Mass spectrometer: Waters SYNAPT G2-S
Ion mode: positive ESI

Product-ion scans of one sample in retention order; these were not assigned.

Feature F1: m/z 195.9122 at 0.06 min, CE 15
|Product m/z|INTENSITY|
|---:|---:|
|55.9340|7631|
|56.9424|6054|
|70.9206|9208|
|86.9734|5790|
|92.9040|7367|
|114.1561|3947|
|114.9510|9999|
|118.9208|7836|
|120.9515|5000|
|131.9456|5000|
|134.0201|4211|
|135.9055|9999|
|136.9787|7631|
|145.0199|3947|
|149.9104|5000|
|156.8898|6054|
|156.9606|4677|
|177.9715|4211|

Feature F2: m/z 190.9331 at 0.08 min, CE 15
|Product m/z|INTENSITY|
|---:|---:|
|92.9571|978|
|97.9043|1695|
|104.0101|978|
|104.9565|1043|
|115.9417|1499|
|119.0494|1369|
|130.9232|1499|
|132.8993|1498|
|132.9045|9999|
|135.0429|1043|
|150.9131|3195|
|151.9188|1239|
|184.0580|1043|

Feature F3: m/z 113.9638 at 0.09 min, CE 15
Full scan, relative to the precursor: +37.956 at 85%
|Product m/z|INTENSITY|
|---:|---:|
|71.1583|9999|

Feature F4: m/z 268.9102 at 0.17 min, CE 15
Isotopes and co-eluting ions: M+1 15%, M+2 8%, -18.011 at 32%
|Product m/z|INTENSITY|
|---:|---:|
|137.9934|3449|
|155.8835|3252|
|157.8793|3547|
|163.8554|4436|
|168.9263|4731|
|182.9407|4336|
|190.8735|4040|
|192.8700|5517|
|194.1479|3842|
|196.8743|5322|
|207.8789|3252|
|209.8308|4336|
|210.8797|4221|
|210.8864|5444|
|220.9372|3547|
|226.9290|5024|
|228.8893|9999|
|264.7529|5024|

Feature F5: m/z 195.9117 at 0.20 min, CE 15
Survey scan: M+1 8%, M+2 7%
|Product m/z|INTENSITY|
|---:|---:|
|55.9363|4687|
|71.9282|5624|
|72.9391|7397|
|106.9518|7187|
|119.9668|7499|
|120.9570|9374|
|136.9352|7094|
|138.9527|5937|
|156.8867|6235|
|174.9189|9999|

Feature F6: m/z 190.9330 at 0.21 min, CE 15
|Product m/z|INTENSITY|
|---:|---:|
|107.0477|7758|
|108.9260|2500|
|132.9045|6972|
|135.0416|3816|
|140.9613|3288|
|150.9140|9999|
|151.9113|1974|
|152.9182|4982|
|168.9254|6054|
|174.1847|2106|
|177.0732|2368|

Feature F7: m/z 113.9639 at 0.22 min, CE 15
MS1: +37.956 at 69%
|Product m/z|INTENSITY|
|---:|---:|
|98.9632|9999|

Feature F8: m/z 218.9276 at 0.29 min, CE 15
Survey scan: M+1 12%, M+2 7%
|Product m/z|INTENSITY|
|---:|---:|
|84.9579|4167|
|132.9051|6249|
|133.9130|8539|
|135.8991|3230|
|149.9035|2386|
|150.9156|1979|
|151.9249|9999|
|168.9270|1666|
|173.8136|2383|
|174.0926|2187|
|178.1830|4062|
|178.9086|3437|
|190.0706|1875|
|190.0796|2707|
|192.8831|3332|
|202.9114|2187|
|207.0119|4167|
|217.0899|2917|

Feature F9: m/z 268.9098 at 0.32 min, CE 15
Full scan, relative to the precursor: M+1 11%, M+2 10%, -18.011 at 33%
|Product m/z|INTENSITY|
|---:|---:|
|120.9554|2184|
|132.9040|1559|
|149.9078|2458|
|151.9245|1400|
|154.1123|2296|
|155.1560|2071|
|155.8588|3972|
|156.8931|3191|
|192.8739|2888|
|192.8801|1611|
|208.8818|2127|
|210.8806|9999|
|211.8777|4199|
|212.8769|1176|
|221.9425|1400|
|224.7605|1288|
|228.8888|2184|
|261.7891|1512|

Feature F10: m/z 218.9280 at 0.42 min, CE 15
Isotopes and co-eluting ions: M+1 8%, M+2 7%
|Product m/z|INTENSITY|
|---:|---:|
|110.1379|3523|
|115.0533|3376|
|132.9022|8188|
|133.9048|3376|
|133.9112|4084|
|135.8249|4257|
|143.0739|4697|
|150.9112|4401|
|151.9169|7485|
|154.9432|3376|
|166.8826|7338|
|168.9262|4990|
|178.9064|5869|
|189.0697|9999|
|190.9182|5722|
|192.9013|9101|
|209.8309|4990|
|209.8723|3376|

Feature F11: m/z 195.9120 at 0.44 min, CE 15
|Product m/z|INTENSITY|
|---:|---:|
|50.9577|5654|
|51.9117|8261|
|77.0380|4565|
|87.8845|9999|
|105.8533|4565|
|121.9567|4782|
|122.9464|7607|
|137.0461|6088|
|137.0759|8695|
|138.0550|5654|
|138.9650|7826|
|139.9644|7392|
|150.9139|4130|
|152.1839|4274|
|156.9605|4782|
|164.8939|4130|
|165.8309|4130|
|182.1106|6738|

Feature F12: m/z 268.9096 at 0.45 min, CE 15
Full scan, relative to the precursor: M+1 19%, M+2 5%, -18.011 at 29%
|Product m/z|INTENSITY|
|---:|---:|
|97.9701|1960|
|132.9064|3706|
|133.9162|2156|
|134.8993|2500|
|148.9230|1897|
|150.9154|6376|
|166.9331|1982|
|167.9314|2917|
|169.0619|2069|
|174.0959|1897|
|180.9239|3276|
|192.8640|3300|
|192.8719|5097|
|195.9150|1897|
|205.8922|2241|
|210.8793|9999|
|215.0112|3188|
|250.8981|2156|

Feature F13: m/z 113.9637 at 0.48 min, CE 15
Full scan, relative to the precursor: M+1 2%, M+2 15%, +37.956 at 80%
|Product m/z|INTENSITY|
|---:|---:|
|110.7607|8647|
|113.9638|9999|

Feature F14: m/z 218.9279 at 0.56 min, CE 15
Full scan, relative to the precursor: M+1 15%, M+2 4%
|Product m/z|INTENSITY|
|---:|---:|
|96.9604|5488|
|101.9512|3725|
|132.9023|4848|
|132.9084|8368|
|132.9897|5688|
|133.9115|4509|
|141.0707|4065|
|144.0848|4455|
|145.9119|4314|
|150.9154|5883|
|151.9209|7841|
|174.8668|5488|
|178.8985|4509|
|189.0656|8432|
|204.9494|9999|
|206.1088|9608|
|208.9428|4902|
|216.0845|4902|

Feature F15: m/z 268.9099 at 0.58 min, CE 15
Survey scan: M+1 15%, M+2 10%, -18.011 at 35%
|Product m/z|INTENSITY|
|---:|---:|
|93.9035|2754|
|151.9162|7651|
|155.8602|5141|
|165.1198|2856|
|182.1077|3764|
|186.0186|3469|
|187.7755|6835|
|190.8722|3469|
|192.8727|3877|
|193.8766|4592|
|209.9544|2754|
|210.8816|9999|
|211.8787|4592|
|212.8748|4316|
|217.2070|8471|
|222.8583|4694|
|245.8912|3164|
|259.8349|2959|

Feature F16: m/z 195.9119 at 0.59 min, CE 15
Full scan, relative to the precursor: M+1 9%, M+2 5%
|Product m/z|INTENSITY|
|---:|---:|
|102.9332|4152|
|128.9081|9999|
|138.9515|4443|
|149.9078|4721|
|156.9612|8334|
|158.9684|6386|
|165.0666|9999|

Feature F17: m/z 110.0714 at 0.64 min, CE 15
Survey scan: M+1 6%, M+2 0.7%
|Product m/z|INTENSITY|
|---:|---:|
|63.9498|9999|
|69.9046|8276|
|72.9291|5000|
|83.0577|2861|
|93.0438|3620|
|110.0731|7240|

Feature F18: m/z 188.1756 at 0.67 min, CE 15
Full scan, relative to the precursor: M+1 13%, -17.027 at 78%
|Product m/z|INTENSITY|
|---:|---:|
|60.0815|7255|
|100.0754|5844|
|156.0418|9999|
|177.9962|2744|

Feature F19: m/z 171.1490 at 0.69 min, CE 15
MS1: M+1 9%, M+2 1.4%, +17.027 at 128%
|Product m/z|INTENSITY|
|---:|---:|
|64.8279|9999|

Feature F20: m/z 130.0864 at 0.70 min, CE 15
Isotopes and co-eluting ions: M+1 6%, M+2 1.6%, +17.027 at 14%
|Product m/z|INTENSITY|
|---:|---:|
|73.6858|9999|

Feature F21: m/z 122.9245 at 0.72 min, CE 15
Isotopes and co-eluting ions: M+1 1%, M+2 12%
|Product m/z|INTENSITY|
|---:|---:|
|52.9743|2981|
|53.9822|3105|
|56.9871|8944|
|71.8846|4094|
|71.8997|4284|
|77.9405|3354|
|79.0561|2920|
|79.9580|2795|
|80.9849|2981|
|85.0534|5219|
|87.8775|9999|
|88.0968|3974|
|94.9054|3230|
|98.1000|2795|
|98.9725|7514|
|101.0922|5961|
|105.0447|2920|
|108.0612|3664|

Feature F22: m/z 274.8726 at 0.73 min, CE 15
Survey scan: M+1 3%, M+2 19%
|Product m/z|INTENSITY|
|---:|---:|
|53.0532|5170|
|120.0028|4826|
|141.8911|6894|
|187.8404|4482|
|190.9409|2413|
|218.7912|9135|
|223.2800|2585|
|242.2372|9999|

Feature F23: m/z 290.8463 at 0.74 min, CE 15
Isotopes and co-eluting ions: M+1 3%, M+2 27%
|Product m/z|INTENSITY|
|---:|---:|
|72.9345|6938|
|84.0425|5307|
|84.0475|3674|
|109.0279|5307|
|110.9762|6327|
|119.0613|3877|
|127.9581|8163|
|130.0242|5917|
|130.0499|9999|
|132.0772|8368|
|151.0483|6098|
|164.0933|5102|
|169.9854|4426|
|170.0649|3877|
|173.9635|3877|
|174.0663|5307|
|233.9846|3877|
|271.7220|6327|

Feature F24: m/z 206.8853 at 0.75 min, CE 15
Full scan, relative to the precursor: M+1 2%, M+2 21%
|Product m/z|INTENSITY|
|---:|---:|
|83.9984|9677|
|96.0436|9999|

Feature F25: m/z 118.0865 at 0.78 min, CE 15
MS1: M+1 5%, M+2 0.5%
|Product m/z|INTENSITY|
|---:|---:|
|56.9261|118|
|64.9276|102|
|65.0397|155|
|65.9513|174|
|68.0353|155|
|72.9091|378|
|74.0802|136|
|77.9825|223|
|88.8601|118|
|91.0032|121|
|94.0906|124|
|96.9970|146|
|99.0105|304|
|102.0568|93|
|102.0961|155|
|103.0163|118|
|118.0863|9999|

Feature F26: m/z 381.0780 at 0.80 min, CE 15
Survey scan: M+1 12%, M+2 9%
|Product m/z|INTENSITY|
|---:|---:|
|145.9900|7035|
|153.9414|5839|
|174.9709|6586|
|177.0356|7333|
|182.9700|3293|
|185.0355|6884|
|195.0777|3283|
|202.9408|3293|
|203.0488|9999|
|203.0543|8207|
|217.0726|4790|
|221.0378|4040|
|225.0195|3742|
|231.9698|3442|
|252.1019|5390|
|288.0802|3593|
|349.9067|4040|
|371.1395|3293|

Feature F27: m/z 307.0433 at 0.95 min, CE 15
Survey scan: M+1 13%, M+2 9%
|Product m/z|INTENSITY|
|---:|---:|
|56.9656|4814|
|84.0435|9999|
|86.0058|2741|
|92.0150|3776|
|98.9761|3776|
|112.0408|3037|
|116.0198|4296|
|128.9862|2888|
|130.0494|3110|
|131.0457|3110|
|153.1767|2964|
|162.0170|3554|
|175.0249|4963|
|188.8550|2888|
|190.9568|3186|
|205.0378|2888|
|226.0023|3259|
|233.0382|3332|

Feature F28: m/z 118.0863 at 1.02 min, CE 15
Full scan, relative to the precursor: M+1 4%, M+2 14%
|Product m/z|INTENSITY|
|---:|---:|
|77.0395|1555|
|91.0557|1388|
|92.0248|1555|
|118.0837|3918|
|118.0875|9999|

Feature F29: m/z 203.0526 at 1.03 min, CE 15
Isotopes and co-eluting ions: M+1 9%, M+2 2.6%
|Product m/z|INTENSITY|
|---:|---:|
|56.9646|9999|
|84.0816|3103|
|91.0530|3964|
|98.9829|3960|
|105.0107|7070|
|114.9962|6723|
|116.0592|4311|
|117.0594|7040|
|118.9185|3925|
|120.9554|8622|
|130.9010|4138|
|143.0750|3964|
|144.8692|5346|
|146.9985|3276|
|150.9785|3964|
|158.1292|6376|
|164.9708|6205|
|165.9604|3388|

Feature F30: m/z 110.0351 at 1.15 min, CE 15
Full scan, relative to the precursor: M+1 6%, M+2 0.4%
|Product m/z|INTENSITY|
|---:|---:|
|96.0092|5927|
|101.9585|5556|
|104.1054|9999|

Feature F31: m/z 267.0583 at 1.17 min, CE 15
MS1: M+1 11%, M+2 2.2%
|Product m/z|INTENSITY|
|---:|---:|
|130.9825|5170|
|133.9011|4606|
|136.0640|8876|
|136.9285|4719|
|138.9636|4157|
|141.9598|6967|
|150.9844|3371|
|152.9059|6293|
|153.9135|6069|
|166.9321|4270|
|169.9936|4382|
|178.9296|4228|
|181.0614|6318|
|191.9737|5200|
|195.9113|3708|
|209.8189|9999|
|218.9990|3596|
|225.9670|6181|

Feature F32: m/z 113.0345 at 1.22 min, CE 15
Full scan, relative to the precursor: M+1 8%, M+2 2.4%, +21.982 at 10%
|Product m/z|INTENSITY|
|---:|---:|
|89.0394|2219|
|96.0049|4340|
|96.9603|3684|
|113.0351|9999|

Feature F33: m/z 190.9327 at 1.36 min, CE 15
|Product m/z|INTENSITY|
|---:|---:|
|68.9440|5000|
|96.9615|7953|
|109.0100|8637|
|117.0584|7270|
|127.0538|5864|
|134.8917|3828|
|135.0415|6562|
|136.0621|5229|
|143.0766|6567|
|151.1674|9545|
|165.0636|4318|
|168.9259|3408|
|174.9883|6591|
|188.9591|9999|

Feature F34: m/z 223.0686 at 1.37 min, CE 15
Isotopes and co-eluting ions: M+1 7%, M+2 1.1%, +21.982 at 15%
|Product m/z|INTENSITY|
|---:|---:|
|77.0417|1761|
|98.9735|1542|
|132.9034|5112|
|133.9111|3596|
|134.9012|2129|
|135.9017|1982|
|137.0461|2863|
|139.0082|3303|
|149.9061|9999|
|150.0283|1835|
|150.9139|2496|
|152.9208|1748|
|153.9116|3449|
|154.9109|3596|
|162.9502|1542|
|163.9727|2863|
|167.9169|2641|
|216.9598|3303|

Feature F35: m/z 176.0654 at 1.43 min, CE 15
|Product m/z|INTENSITY|
|---:|---:|
|69.0667|7626|
|89.0384|6103|
|109.0099|4238|
|110.0356|2541|
|118.9182|9999|
|122.0682|3051|
|136.0202|2541|

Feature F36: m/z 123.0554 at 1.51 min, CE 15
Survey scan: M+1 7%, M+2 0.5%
|Product m/z|INTENSITY|
|---:|---:|
|65.9885|3039|
|77.3069|4687|
|96.0437|4218|
|123.0549|9999|

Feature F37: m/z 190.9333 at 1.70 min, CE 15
|Product m/z|INTENSITY|
|---:|---:|
|71.9541|4260|
|86.9517|2778|
|89.9416|5000|
|90.9510|3889|
|110.9750|3703|
|113.9611|3518|
|116.9308|2593|
|122.9478|7221|
|132.9000|7221|
|132.9081|2778|
|134.9075|2778|
|141.9125|3703|
|147.0550|3147|
|147.9827|3518|
|150.9181|3703|
|152.9046|3332|
|162.0559|9999|

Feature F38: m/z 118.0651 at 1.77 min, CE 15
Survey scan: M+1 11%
|Product m/z|INTENSITY|
|---:|---:|
|91.0574|9999|
|118.0656|8402|

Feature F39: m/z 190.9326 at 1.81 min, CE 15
|Product m/z|INTENSITY|
|---:|---:|
|107.0502|9999|
|112.0679|2939|
|112.8917|2184|
|117.0608|1798|
|118.0621|2512|
|119.0675|1798|
|131.0860|1908|
|132.9034|7704|
|140.0861|4738|
|141.9912|2179|
|144.0750|4880|
|150.9140|3340|
|151.9051|2055|
|152.9046|5136|
|153.0236|4101|
|154.0286|2954|
|154.9034|2440|

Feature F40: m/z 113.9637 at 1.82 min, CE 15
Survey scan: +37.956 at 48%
|Product m/z|INTENSITY|
|---:|---:|
|73.1408|6000|
|77.5746|6000|
|89.0364|7201|
|97.2206|9999|

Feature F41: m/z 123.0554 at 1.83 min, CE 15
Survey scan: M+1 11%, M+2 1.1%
|Product m/z|INTENSITY|
|---:|---:|
|84.9570|1426|
|123.0541|9999|
|123.0571|4204|

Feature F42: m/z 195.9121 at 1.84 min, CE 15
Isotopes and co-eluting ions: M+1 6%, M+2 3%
|Product m/z|INTENSITY|
|---:|---:|
|72.0453|5917|
|96.9371|5102|
|97.9334|4809|
|105.9002|3264|
|114.9364|6928|
|122.9682|5507|
|124.9622|3877|
|124.9710|9999|
|131.9161|3877|
|132.9040|4641|
|156.9614|3264|

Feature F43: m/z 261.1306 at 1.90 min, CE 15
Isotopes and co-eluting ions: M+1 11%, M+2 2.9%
|Product m/z|INTENSITY|
|---:|---:|
|97.9675|250|
|111.8922|341|
|131.9156|238|
|132.9045|829|
|133.9066|340|
|133.9110|283|
|134.9167|409|
|135.9085|341|
|147.9829|261|
|150.9154|295|
|151.9172|613|
|151.9252|284|
|156.1022|295|
|178.9072|318|
|192.8710|284|
|195.9366|328|
|209.8727|488|
|261.1305|9999|

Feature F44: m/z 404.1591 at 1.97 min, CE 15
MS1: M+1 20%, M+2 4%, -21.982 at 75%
|Product m/z|INTENSITY|
|---:|---:|
|148.0068|2624|
|149.0158|1063|
|164.0011|1578|
|165.0084|1485|
|175.0720|649|
|191.9944|2920|
|192.0001|1181|
|192.0552|2160|
|207.0793|4240|
|208.0862|711|
|251.0701|1675|
|271.0861|876|
|301.0981|2262|
|317.0924|9999|
|318.0976|1427|
|319.0827|611|
|319.0914|800|
|404.1609|2479|

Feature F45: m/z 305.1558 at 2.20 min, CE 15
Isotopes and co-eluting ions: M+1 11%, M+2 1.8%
|Product m/z|INTENSITY|
|---:|---:|
|209.8713|111|
|227.8801|59|
|305.1565|9999|

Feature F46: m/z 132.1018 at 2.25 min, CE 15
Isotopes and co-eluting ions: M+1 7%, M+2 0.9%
|Product m/z|INTENSITY|
|---:|---:|
|56.9920|4665|
|79.0566|3999|
|91.0406|9110|
|98.9611|7553|
|115.9641|6220|
|116.0587|4221|
|117.0587|3332|
|118.0625|4665|
|126.9610|9999|

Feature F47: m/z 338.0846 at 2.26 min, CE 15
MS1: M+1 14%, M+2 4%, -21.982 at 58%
|Product m/z|INTENSITY|
|---:|---:|
|93.0704|5302|
|104.1096|4831|
|119.0482|5161|
|129.0375|6288|
|132.9039|5322|
|162.0557|8534|
|169.0207|5483|
|172.0708|4677|
|188.0766|6288|
|196.9004|4516|
|200.1241|5161|
|204.0617|7094|
|212.0668|5644|
|236.1510|7416|
|243.1263|4677|
|295.8690|5644|
|309.0919|9999|
|322.1684|4677|

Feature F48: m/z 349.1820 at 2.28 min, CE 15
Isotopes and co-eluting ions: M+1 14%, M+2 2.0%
|Product m/z|INTENSITY|
|---:|---:|
|349.1823|9999|

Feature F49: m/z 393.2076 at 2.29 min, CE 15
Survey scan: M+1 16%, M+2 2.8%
|Product m/z|INTENSITY|
|---:|---:|
|340.1693|62|
|393.2076|9999|

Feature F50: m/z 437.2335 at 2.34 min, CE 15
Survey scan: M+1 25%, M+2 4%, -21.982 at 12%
|Product m/z|INTENSITY|
|---:|---:|
|437.2334|9999|

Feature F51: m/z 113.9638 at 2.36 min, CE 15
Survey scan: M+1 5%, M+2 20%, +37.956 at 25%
|Product m/z|INTENSITY|
|---:|---:|
|55.1915|6337|
|91.2284|9999|
|103.5426|7109|

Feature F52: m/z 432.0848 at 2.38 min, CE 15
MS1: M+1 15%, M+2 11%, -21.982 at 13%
|Product m/z|INTENSITY|
|---:|---:|
|89.0580|6684|
|89.0621|9291|
|113.0798|6191|
|133.0861|7460|
|134.9907|7143|
|167.1189|7299|
|177.1167|9999|
|194.1502|5873|
|195.1082|5873|
|225.1599|6347|
|231.0235|7699|
|231.0293|6210|
|280.8717|6825|
|290.9013|6825|
|301.8553|6982|
|315.0297|9203|
|318.0691|6664|
|355.7909|6508|

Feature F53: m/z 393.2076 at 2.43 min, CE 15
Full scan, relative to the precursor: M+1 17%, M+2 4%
|Product m/z|INTENSITY|
|---:|---:|
|120.0797|1800|
|161.1341|1193|
|175.9076|1012|
|180.9856|1328|
|194.7986|1102|
|200.0306|1260|
|218.0773|1462|
|222.0397|1687|
|260.8378|1417|
|266.2809|1283|
|275.2010|1035|
|285.9495|1328|
|294.1127|1080|
|314.7637|1529|
|352.6524|1012|
|359.2324|1328|
|370.2447|1012|
|393.2063|9999|

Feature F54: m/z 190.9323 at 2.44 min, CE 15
|Product m/z|INTENSITY|
|---:|---:|
|107.0492|3278|
|107.0536|9999|
|116.9315|4206|
|123.9833|3984|
|130.0645|8632|
|132.0481|6865|
|132.9039|4370|
|135.0450|3320|
|135.0517|7529|
|138.0237|3320|
|146.0618|4367|
|146.0977|5976|
|149.0141|3320|
|150.9156|4428|
|152.0606|8412|
|168.9269|5756|
|189.0531|4206|

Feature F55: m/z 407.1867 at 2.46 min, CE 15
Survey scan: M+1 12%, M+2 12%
|Product m/z|INTENSITY|
|---:|---:|
|86.0963|6664|
|113.9663|5068|
|155.8999|4533|
|203.1292|4665|
|233.0662|5888|
|236.1386|6000|
|248.8190|4267|
|256.1292|4665|
|264.8004|9599|
|268.8222|4399|
|279.1403|4934|
|282.8150|6132|
|308.1474|4267|
|314.7271|5732|
|319.1039|9999|
|330.1530|4934|
|331.9385|4399|
|339.7673|8935|

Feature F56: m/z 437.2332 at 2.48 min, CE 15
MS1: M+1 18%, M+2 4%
|Product m/z|INTENSITY|
|---:|---:|
|437.2333|9999|

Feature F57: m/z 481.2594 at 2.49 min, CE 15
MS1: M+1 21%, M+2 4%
|Product m/z|INTENSITY|
|---:|---:|
|481.2595|9999|

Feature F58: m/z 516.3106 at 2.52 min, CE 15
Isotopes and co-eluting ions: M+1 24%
|Product m/z|INTENSITY|
|---:|---:|
|110.0695|2641|
|116.0697|2162|
|169.0775|1921|
|184.1553|3122|
|187.1081|2402|
|195.9393|4023|
|210.1189|2822|
|224.0304|3303|
|225.7911|2042|
|273.1214|3784|
|282.1521|1921|
|320.7526|2883|
|334.7822|2221|
|371.2401|2162|
|417.2381|7157|
|417.2483|2448|
|481.3531|2702|
|516.3071|9999|

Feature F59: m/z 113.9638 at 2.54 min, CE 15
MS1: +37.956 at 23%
|Product m/z|INTENSITY|
|---:|---:|
|51.9034|6313|
|57.0403|9999|
|71.9284|3947|
|77.0371|3684|
|80.0980|3947|
|97.9051|5790|
|102.0236|7104|
|105.9890|5239|
|108.8990|9472|
|109.0383|3947|
|110.9980|3684|

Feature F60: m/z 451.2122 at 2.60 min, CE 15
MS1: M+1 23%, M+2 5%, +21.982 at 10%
|Product m/z|INTENSITY|
|---:|---:|
|127.9901|7421|
|134.0960|6362|
|174.9014|4689|
|191.0290|6059|
|207.8700|5151|
|210.0790|5756|
|225.0299|4243|
|268.1389|4091|
|274.1117|4545|
|284.9505|7270|
|289.3461|8788|
|336.0948|8637|
|336.1165|9999|
|371.1513|5605|
|387.0866|6210|
|388.9875|8637|
|395.2125|3940|
|433.1985|4394|
